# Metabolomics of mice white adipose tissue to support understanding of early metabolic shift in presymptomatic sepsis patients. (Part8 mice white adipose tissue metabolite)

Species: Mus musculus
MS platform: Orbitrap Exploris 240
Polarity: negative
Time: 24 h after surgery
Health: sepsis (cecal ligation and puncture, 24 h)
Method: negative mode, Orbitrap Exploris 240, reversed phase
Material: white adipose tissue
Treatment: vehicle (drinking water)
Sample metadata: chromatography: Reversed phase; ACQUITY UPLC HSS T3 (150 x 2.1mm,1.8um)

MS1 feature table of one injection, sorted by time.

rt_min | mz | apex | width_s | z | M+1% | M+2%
6.68 | 443.252 | 1.1e5 | 3 | - | - | -
6.68 | 326.172 | 1.0e5 | 3 | - | - | -
6.68 | 743.372 | 6.6e4 | 3 | - | - | -
6.68 | 445.231 | 6.3e4 | 6 | - | - | -
6.68 | 549.218 | 6.3e4 | 3 | - | - | -
6.69 | 378.065 | 3.4e5 | 3 | - | - | -
6.69 | 408.178 | 2.3e5 | 3 | - | - | -
6.69 | 586.269 | 1.8e5 | 3 | - | - | -
6.69 | 311.159 | 1.3e5 | 3 | - | - | -
6.69 | 380.062 | 1.0e5 | 3 | - | - | -
6.69 | 615.410 | 9.0e4 | 2 | - | - | -
6.69 | 279.148 | 8.8e4 | 3 | - | - | -
6.69 | 529.300 | 6.9e4 | 3 | - | - | -
6.69 | 112.987 | 6.3e4 | 9 | - | - | -
6.70 | 261.124 | 2.7e5 | 3 | 1 | 18 | -
6.70 | 357.164 | 2.3e5 | 5 | - | - | -
6.70 | 394.199 | 2.0e5 | 3 | - | - | -
6.70 | 709.911 | 2.0e5 | 3 | 2 | 77 | -
6.70 | 343.096 | 1.9e5 | 3 | - | - | -
6.70 | 487.109 | 1.3e5 | 3 | - | - | -
6.70 | 343.199 | 1.3e5 | 3 | - | - | -
6.70 | 333.068 | 1.1e5 | 3 | - | - | -
6.70 | 409.091 | 1.0e5 | 3 | - | - | -
6.70 | 373.115 | 8.7e4 | 2 | - | - | -
6.70 | 414.215 | 8.1e4 | 3 | - | - | -
6.70 | 436.111 | 6.7e4 | 3 | - | - | -
6.70 | 741.416 | 6.4e4 | 3 | - | - | -
6.70 | 654.384 | 6.2e4 | 3 | - | - | -
6.70 | 369.044 | 6.1e4 | 3 | - | - | -
6.70 | 512.309 | 5.9e4 | 3 | - | - | -
6.71 | 444.196 | 3.5e5 | 3 | - | - | -
6.71 | 791.906 | 2.9e5 | 3 | 2 | 92 | -
6.71 | 378.203 | 2.0e5 | 3 | - | - | -
6.71 | 513.304 | 1.9e5 | 3 | - | - | -
6.71 | 440.035 | 1.5e5 | 3 | - | - | -
6.71 | 358.181 | 1.3e5 | 3 | - | - | -
6.71 | 444.160 | 1.3e5 | 3 | - | - | -
6.71 | 478.181 | 1.1e5 | 5 | - | - | -
6.71 | 505.193 | 9.9e4 | 3 | - | - | -
6.71 | 409.106 | 9.0e4 | 3 | - | - | -
6.71 | 579.229 | 8.1e4 | 3 | - | - | -
6.71 | 286.177 | 7.6e4 | 3 | - | - | -
6.71 | 844.454 | 7.3e4 | 3 | - | - | -
6.71 | 485.274 | 6.3e4 | 4 | - | - | -
6.72 | 463.257 | 1.1e5 | 3 | - | - | -
6.72 | 521.335 | 1.1e5 | 2 | - | - | -
6.72 | 549.267 | 1.1e5 | 3 | - | - | -
6.72 | 655.380 | 1.0e5 | 3 | - | - | -
6.72 | 577.300 | 9.8e4 | 4 | - | - | -
6.72 | 631.332 | 6.1e4 | 3 | - | - | -
6.73 | 415.220 | 2.8e5 | 4 | 1 | 21 | -
6.73 | 392.183 | 2.1e5 | 3 | - | - | -
6.73 | 529.213 | 1.5e5 | 3 | - | - | -
6.73 | 377.183 | 1.2e5 | 3 | - | - | -
6.73 | 332.165 | 1.2e5 | 9 | - | - | -
6.73 | 440.252 | 1.1e5 | 4 | - | - | -
6.73 | 797.415 | 8.2e4 | 3 | - | - | -
6.73 | 502.289 | 8.0e4 | 3 | - | - | -
6.73 | 472.314 | 6.7e4 | 3 | - | - | -
6.73 | 538.265 | 6.5e4 | 3 | - | - | -
6.73 | 616.282 | 6.5e4 | 3 | - | - | -
6.73 | 936.463 | 6.1e4 | 3 | 2 | 83 | -
6.73 | 462.236 | 5.7e4 | 3 | - | - | -
6.73 | 431.194 | 5.7e4 | 3 | - | - | -
6.74 | 225.008 | 2.4e5 | 7 | - | - | -
6.74 | 405.251 | 1.4e5 | 6 | - | - | -
6.74 | 121.029 | 1.4e5 | 4 | - | - | -
6.74 | 464.165 | 1.2e5 | 3 | - | - | -
6.74 | 419.230 | 9.6e4 | 2 | - | - | -
6.74 | 660.358 | 8.8e4 | 3 | - | - | -
6.74 | 430.160 | 8.0e4 | 3 | - | - | -
6.74 | 518.334 | 7.4e4 | 5 | - | - | -
6.74 | 341.935 | 6.9e4 | 5 | - | - | -
6.74 | 461.089 | 6.5e4 | 3 | - | - | -
6.74 | 492.246 | 5.9e4 | 3 | - | - | -
6.75 | 451.183 | 4.1e5 | 3 | 1 | 22 | -
6.75 | 565.177 | 3.4e5 | 3 | - | - | -
6.75 | 516.268 | 2.6e5 | 3 | - | - | -
6.75 | 497.189 | 2.5e5 | 3 | - | - | -
6.75 | 259.130 | 2.3e5 | 3 | - | - | -
6.75 | 514.180 | 2.1e5 | 3 | - | - | -
6.75 | 403.200 | 1.9e5 | 5 | 1 | 17 | -
6.75 | 486.257 | 1.7e5 | 3 | 1 | 17 | -
6.75 | 582.305 | 1.5e5 | 3 | - | - | -
6.75 | 401.241 | 1.4e5 | 3 | 1 | 19 | -
6.75 | 492.197 | 1.2e5 | 3 | - | - | -
6.75 | 414.181 | 1.1e5 | 3 | - | - | -
6.75 | 424.209 | 9.1e4 | 3 | - | - | -
6.75 | 448.170 | 8.7e4 | 3 | - | - | -
6.75 | 510.167 | 8.6e4 | 3 | - | - | -
6.75 | 413.241 | 8.1e4 | 4 | - | - | -
6.75 | 374.222 | 8.0e4 | 3 | - | - | -
6.75 | 384.251 | 7.9e4 | 3 | - | - | -
6.75 | 452.238 | 7.2e4 | 3 | - | - | -
6.76 | 589.300 | 2.5e5 | 3 | 1 | 27 | -
6.76 | 378.167 | 1.9e5 | 7 | - | - | -
6.76 | 625.276 | 1.7e5 | 3 | - | - | -
6.76 | 703.291 | 1.4e5 | 3 | - | - | -
6.76 | 207.012 | 1.1e5 | 3 | - | - | -
6.76 | 652.296 | 1.1e5 | 3 | 1 | 50 | -
